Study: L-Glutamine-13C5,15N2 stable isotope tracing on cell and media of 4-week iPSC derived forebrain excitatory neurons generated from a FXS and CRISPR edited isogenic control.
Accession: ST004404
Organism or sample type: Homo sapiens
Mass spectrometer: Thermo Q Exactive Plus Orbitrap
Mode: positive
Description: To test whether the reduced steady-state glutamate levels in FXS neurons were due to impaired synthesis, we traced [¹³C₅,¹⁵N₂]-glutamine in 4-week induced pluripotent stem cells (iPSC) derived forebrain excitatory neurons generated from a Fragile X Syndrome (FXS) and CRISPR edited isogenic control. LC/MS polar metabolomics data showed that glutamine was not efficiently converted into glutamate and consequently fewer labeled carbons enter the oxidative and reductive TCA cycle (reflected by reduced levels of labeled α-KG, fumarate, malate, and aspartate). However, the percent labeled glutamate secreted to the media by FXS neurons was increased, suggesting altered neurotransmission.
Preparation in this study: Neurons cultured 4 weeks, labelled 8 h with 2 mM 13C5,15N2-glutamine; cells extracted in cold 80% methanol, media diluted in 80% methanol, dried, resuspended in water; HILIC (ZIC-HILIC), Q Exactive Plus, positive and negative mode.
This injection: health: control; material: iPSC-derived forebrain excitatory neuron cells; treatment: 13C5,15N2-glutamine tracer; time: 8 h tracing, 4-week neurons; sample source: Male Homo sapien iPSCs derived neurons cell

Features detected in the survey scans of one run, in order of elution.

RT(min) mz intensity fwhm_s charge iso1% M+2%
10.02 369.103 1.3e5 16 - - -
10.02 211.105 1.2e5 9 - - -
10.02 256.118 1.1e5 13 - - -
10.02 542.235 9.5e4 11 - - -
10.02 94.046 8.1e4 53 - - -
10.02 113.091 8.1e4 38 - - -
10.02 337.126 7.0e4 10 - - -
10.02 153.113 6.5e4 24 - - -
10.02 208.118 5.4e4 7 - - -
10.02 225.123 5.3e4 17 - - -
10.02 133.076 4.9e4 53 - - -
10.02 135.067 4.7e4 17 - - -
10.02 77.291 4.5e4 7 - - -
10.02 182.118 4.1e4 23 - - -
10.05 375.111 1.3e5 16 - - -
10.05 265.139 5.2e4 20 - - -
10.07 74.475 6.2e4 17 - - -
10.07 127.123 6.1e4 49 - - -
10.07 193.109 5.8e4 67 - - -
10.10 393.109 1.1e5 16 - - -
10.10 168.069 4.8e4 13 - - -
10.10 184.133 4.8e4 12 - - -
10.12 137.107 9.2e4 65 - - -
10.12 624.300 5.9e4 26 - - -
10.12 195.113 4.0e4 17 - - -
10.12 205.086 3.9e4 29 - - -
10.14 331.136 9.5e4 22 - - -
10.14 234.134 6.0e4 35 - - -
10.14 170.097 5.8e4 41 - - -
10.17 97.076 5.6e5 14 - - -
10.17 260.072 7.3e4 29 - - -
10.17 271.143 5.5e4 23 - - -
10.17 129.074 5.4e4 20 - - -
10.17 184.108 5.0e4 10 - - -
10.17 183.113 4.9e4 42 - - -
10.19 427.095 2.3e5 12 - - -
10.19 449.077 7.7e4 10 - - -
10.19 152.107 6.3e4 100 - - -
10.19 164.093 5.4e4 32 - - -
10.19 179.118 4.8e4 19 - - -
10.19 151.035 4.7e4 35 - - -
10.19 187.144 3.9e4 22 - - -
10.19 181.108 3.8e4 12 - - -
10.19 192.138 3.4e4 16 - - -
10.22 259.190 4.7e4 9 - - -
10.22 178.036 4.6e4 23 - - -
10.22 169.108 4.0e4 12 - - -
10.22 150.066 3.9e4 14 - - -
10.24 487.205 1.4e5 13 - - -
10.24 313.104 8.2e4 10 - - -
10.24 395.177 8.0e4 12 - - -
10.24 126.128 7.6e4 150 - - -
10.24 155.093 4.4e4 16 - - -
10.24 141.077 4.4e4 13 - - -
10.24 165.113 3.7e4 10 - - -
10.26 442.147 8.5e5 12 1 22 -
10.26 295.094 3.1e5 12 - - -
10.26 464.129 2.6e5 12 1 31 -
10.26 134.118 1.4e5 35 - - -
10.26 486.111 9.5e4 12 - - -
10.26 106.053 8.3e4 106 - - -
10.26 200.041 7.2e4 30 - - -
10.26 161.999 5.4e4 23 - - -
10.26 191.093 5.1e4 17 - - -
10.26 158.093 4.4e4 26 - - -
10.26 186.149 3.8e4 32 - - -
10.29 186.961 8.0e4 48 - - -
10.29 181.031 7.6e4 35 - - -
10.29 226.936 7.5e4 23 - - -
10.29 177.113 5.4e4 23 - - -
10.29 274.910 4.4e4 14 - - -
10.29 221.074 4.4e4 16 - - -
10.29 185.129 3.7e4 14 - - -
10.31 163.033 7.8e4 35 - - -
10.31 165.077 4.7e4 30 - - -
10.31 176.092 4.3e4 25 - - -
10.31 178.108 3.8e4 16 - - -
10.31 83.050 3.5e4 12 - - -
10.34 186.944 2.3e5 26 - - -
10.34 153.102 9.4e4 230 - - -
10.34 234.918 8.4e4 22 - - -
10.34 202.918 6.6e4 16 - - -
10.34 413.241 5.5e4 22 - - -
10.34 201.973 5.5e4 25 - - -
10.34 219.989 4.3e4 13 - - -
10.34 172.112 4.1e4 19 - - -
10.34 171.077 4.0e4 13 - - -
10.36 435.195 2.8e5 23 1 18 -
10.36 166.065 2.2e5 49 - - -
10.36 164.930 1.2e5 25 - - -
10.36 136.950 8.0e4 58 - - -
10.36 202.922 7.7e4 35 - - -
10.36 175.144 5.6e4 22 - - -
10.36 162.929 5.0e4 25 - - -
10.36 183.975 4.5e4 19 - - -
10.36 215.139 4.5e4 17 - - -
10.38 139.018 7.2e5 26 - - -
10.38 144.928 3.0e5 29 - - -
10.38 122.007 2.1e5 30 - - -
10.38 120.973 1.6e5 29 - - -
